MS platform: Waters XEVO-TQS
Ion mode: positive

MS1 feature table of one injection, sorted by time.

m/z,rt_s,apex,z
180.179,576,6.0e6,-
179.922,576,5.9e6,-
181.651,576,5.6e6,-
181.844,576,5.6e6,-
58.370,576,5.2e6,-
196.124,576,5.0e6,-
222.571,576,4.6e6,-
138.489,576,4.6e6,-
83.156,576,4.6e6,-
143.036,576,4.4e6,-
179.794,576,4.2e6,-
150.400,576,3.9e6,-
138.553,576,3.9e6,-
83.348,576,3.9e6,-
154.947,576,3.9e6,-
222.635,576,3.8e6,-
179.730,576,3.6e6,-
241.142,576,3.5e6,-
138.425,576,3.1e6,-
241.206,576,2.9e6,-
241.078,576,2.9e6,-
182.484,576,2.7e6,-
149.632,576,2.7e6,-
195.740,576,2.7e6,-
194.523,576,2.5e6,-
137.848,576,2.5e6,-
215.399,576,2.4e6,-
178.257,576,2.4e6,-
182.548,576,2.3e6,-
185.174,576,2.1e6,-
59.395,578,2.1e7,-
197.213,578,2.0e7,-
196.700,578,1.7e7,-
59.459,578,1.2e7,-
199.070,578,1.1e7,-
198.878,578,1.1e7,-
199.006,578,1.0e7,-
199.262,578,9.9e6,-
199.198,578,9.1e6,-
198.814,578,8.7e6,-
